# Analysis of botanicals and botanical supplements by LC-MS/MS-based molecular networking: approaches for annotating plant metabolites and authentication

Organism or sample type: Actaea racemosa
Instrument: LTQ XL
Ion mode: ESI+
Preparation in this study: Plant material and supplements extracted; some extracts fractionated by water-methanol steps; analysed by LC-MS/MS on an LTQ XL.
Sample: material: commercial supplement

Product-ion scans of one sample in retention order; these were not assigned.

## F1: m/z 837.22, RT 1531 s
253.03:103
266.93:120
269.01:246
270.07:105
281.18:140
282.18:190
283.09:202
284.15:132
343.24:115
355.08:359
356.08:517
357.16:1000
358.12:373
359.06:225
685.80:113
700.78:160
769.31:119
776.72:270
777.62:186
818.61:462
819.67:520
837.22:225

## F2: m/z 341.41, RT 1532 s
323.22:1000
324.23:101

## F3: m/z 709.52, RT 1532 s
475.46:40
491.46:42
503.51:63
517.42:166
518.46:58
535.53:102
572.85:42
611.48:176
619.43:77
620.46:43
623.59:54
635.68:45
648.49:100
649.56:1000
650.54:208
651.38:89
679.51:209
680.62:61
690.07:42
699.75:92
709.46:751

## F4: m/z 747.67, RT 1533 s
669.51:169
686.59:40
687.51:134
728.77:255
729.53:1000
730.57:148

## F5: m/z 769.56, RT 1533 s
551.38:131
581.45:55
611.43:712
612.46:157
649.50:54
685.79:48
701.03:62
708.47:73
709.51:1000
710.51:244
725.56:44
727.29:60
737.75:42
740.65:40
751.05:81
751.76:113
752.56:51
769.45:65

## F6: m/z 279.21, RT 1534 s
80.97:136
95.03:223
109.03:176
123.02:321
136.93:275
163.10:325
165.08:201
173.06:334
179.08:139
191.03:182
195.21:298
201.08:263
209.22:351
219.13:203
221.15:438
223.02:440
233.10:139
237.12:156
243.22:520
247.20:151
261.20:1000
278.98:161

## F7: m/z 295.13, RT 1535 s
110.87:67
122.95:46
135.26:42
179.16:40
193.07:63
207.05:218
219.09:48
226.86:1000
235.18:189
237.10:170
239.08:86
249.11:57
250.40:56
262.62:60
263.30:227
276.20:190
277.29:926
295.21:73

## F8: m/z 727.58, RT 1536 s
493.42:93
569.41:62
611.42:181
612.48:54
665.62:45
666.62:458
667.54:1000
668.54:204
685.56:56
709.51:51
727.56:77

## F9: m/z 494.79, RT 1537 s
268.31:43
270.31:1000
271.31:171
494.65:726

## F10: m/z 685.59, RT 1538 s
493.45:49
511.39:56
569.43:115
624.74:52
625.43:558
626.48:52
667.47:1000
668.51:198
685.57:72

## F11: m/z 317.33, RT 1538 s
175.33:290
193.32:321
194.80:465
203.30:354
213.12:205
217.15:184
245.17:277
255.16:206
257.40:275
259.05:217
261.12:178
275.42:178
281.12:394
285.18:543
287.54:423
289.25:435
295.41:616
298.44:369
299.26:1000
300.33:252
315.45:197
317.46:490

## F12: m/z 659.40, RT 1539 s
625.69:46
626.50:359
627.55:159
640.83:88
641.51:1000
